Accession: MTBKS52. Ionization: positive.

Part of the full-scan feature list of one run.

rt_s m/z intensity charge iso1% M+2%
1107 107.960 9.1e0 - - -
1107 142.972 2.8e1 - - -
1108 131.970 8.4e0 - - -
1108 414.738 1.3e1 - - -
1108 144.993 1.1e1 - - -
1109 149.950 9.1e0 - - -
1109 280.874 4.1e0 - - -
1110 480.750 3.0e0 - - -
1110 139.032 8.1e0 - - -
1110 295.869 5.1e0 - - -
1111 130.970 6.2e1 - - -
1111 118.946 3.3e1 - - -
1111 170.917 3.0e0 - - -
1112 139.976 3.0e1 - - -
1112 184.983 9.1e0 - - -
1112 128.959 5.9e1 - - -
1112 186.965 3.4e1 - - -
1112 114.071 1.0e1 - - -
1112 153.948 5.1e0 - - -
1112 425.821 2.0e0 - - -
1113 114.968 2.5e1 - - -
1113 139.019 1.5e1 - - -
1113 700.559 2.0e0 - - -
1113 117.938 3.2e1 - - -
1113 100.933 9.4e0 - - -
1114 142.963 2.3e1 - - -
1114 149.959 9.1e0 - - -
1114 138.977 7.1e0 - - -
1114 112.964 8.1e0 - - -
1114 110.016 3.0e0 - - -
1115 159.969 2.8e1 - - -
1115 171.151 4.1e0 - - -
1116 146.944 1.5e1 - - -
1116 179.064 3.0e0 - - -
1117 143.963 3.3e1 - - -
1117 107.950 1.4e1 - - -
1117 100.942 9.1e0 - - -
1117 509.734 3.0e0 - - -
1117 149.955 9.1e0 - - -
1118 159.975 2.6e1 - - -
1118 118.944 4.4e1 - - -
1119 101.964 7.8e0 - - -
1120 115.974 1.3e1 - - -
1120 100.939 1.0e1 - - -
1120 163.100 9.1e0 - - -
1120 151.961 7.1e0 - - -
1120 157.038 5.1e0 - - -
1120 254.849 3.0e0 - - -
1121 126.971 7.4e0 - - -
1121 143.968 2.5e1 - - -
1121 415.749 6.1e0 - - -
1121 171.158 5.1e0 - - -
1122 130.971 5.3e1 - - -
1122 398.764 3.0e0 - - -
1122 139.964 2.1e1 - - -
1122 102.106 5.1e0 - - -
1123 163.118 9.1e0 - - -
1124 118.948 5.5e1 - - -
1124 151.955 7.1e0 - - -
1124 218.884 4.1e0 - - -
1124 160.987 4.1e0 - - -
1125 149.958 1.0e1 - - -
1126 128.960 4.9e1 - - -
1126 107.956 2.0e1 - - -
1126 100.938 1.2e1 - - -
1126 119.058 6.1e0 - - -
1126 136.946 4.1e0 - - -
1126 285.879 2.5e0 - - -
1127 334.875 5.1e0 - - -
1127 398.737 2.0e0 - - -
1127 146.945 2.0e1 - - -
1127 126.985 2.0e0 - - -
1129 130.974 4.3e1 - - -
1129 128.955 3.6e1 - - -
1129 111.973 1.1e1 - - -
1130 242.905 3.0e0 - - -
1130 194.926 3.0e0 - - -
1130 171.985 2.0e0 - - -
1130 158.966 7.1e1 - - -
1131 186.969 2.8e1 - - -
1131 246.883 1.2e1 - - -
1132 128.959 3.9e1 - - -
1132 411.779 2.0e0 - - -
1134 114.970 1.3e1 - - -
1134 139.964 1.0e1 - - -
1135 134.980 2.3e0 - - -
1136 130.971 3.3e1 - - -
1136 408.794 9.1e0 - - -
1136 103.965 3.0e0 - - -
1137 140.992 7.5e0 - - -
1137 153.972 3.0e0 - - -
1137 128.953 3.9e1 - - -
1137 159.973 2.0e1 - - -
1137 102.089 8.1e0 - - -
1137 184.987 7.1e0 - - -
1138 100.935 1.3e1 - - -
1138 171.999 4.1e0 - - -
1138 155.982 3.0e0 - - -
1138 118.949 5.0e1 - - -
1138 117.941 4.5e1 - - -
1138 133.970 3.0e0 - - -
1139 135.950 3.9e1 - - -
1139 116.933 2.0e0 - - -
1140 179.083 3.0e0 - - -
1140 137.983 2.0e0 - - -
1140 146.947 2.4e1 - - -
1141 118.947 5.9e1 - - -
1141 170.922 5.1e0 - - -
1142 163.950 1.8e1 - - -
1142 100.929 7.1e0 - - -
1142 111.971 6.6e0 - - -
1143 114.975 1.1e1 - - -
1143 147.064 7.1e0 - - -
1143 136.947 2.5e0 - - -
1143 153.950 7.1e0 - - -
1144 158.967 6.2e1 - - -
1144 338.903 3.2e0 - - -
1144 128.956 4.1e1 - - -
1144 111.978 5.1e0 - - -
1145 176.978 3.0e0 - - -
1146 408.793 1.1e1 - - -
1146 141.005 4.1e0 - - -
1147 197.903 5.1e0 - - -
1147 218.875 3.0e0 - - -
1147 480.701 3.0e0 - - -
1147 163.098 9.1e0 - - -
1147 114.073 8.7e0 - - -
1147 128.032 4.1e0 - - -
1148 146.946 1.9e1 - - -
1148 149.056 8.8e0 - - -
1149 101.977 3.0e0 - - -
1149 195.918 7.1e0 - - -
1149 144.967 6.1e0 - - -
1150 130.972 3.1e1 - - -
1150 107.956 2.7e1 - - -
1150 105.969 7.8e0 - - -
1150 244.895 2.0e0 - - -
1151 146.939 1.3e1 - - -
1151 101.967 4.6e0 - - -
1151 117.943 4.0e1 - - -
1151 115.966 4.1e0 - - -
1151 108.916 2.0e0 - - -
1153 128.952 3.0e1 - - -
1153 139.980 9.7e0 - - -
1153 117.938 3.1e1 - - -
1153 107.957 1.9e1 - - -
1154 130.969 3.0e1 - - -
1154 115.944 5.1e0 - - -
1155 107.952 2.6e1 - - -
1155 131.930 5.1e0 - - -
1155 111.964 4.1e0 - - -
1155 117.943 3.7e1 - - -
1156 100.938 1.1e1 - - -
1156 275.895 4.8e0 - - -
1156 135.952 4.1e1 - - -
1156 102.090 7.1e0 - - -
1156 193.926 6.1e0 - - -
1157 133.933 2.0e0 - - -
1159 149.047 1.1e1 - - -
1160 117.938 3.7e1 - - -
1160 182.975 1.3e1 - - -
1160 139.036 1.0e1 - - -
1161 253.866 5.7e0 - - -
1162 111.032 9.1e0 - - -
1162 134.967 2.0e0 - - -
1163 146.939 1.3e1 - - -
1164 102.093 6.1e0 - - -
1165 163.950 2.0e1 - - -
1165 141.009 2.0e0 - - -
1166 116.964 5.1e0 - - -
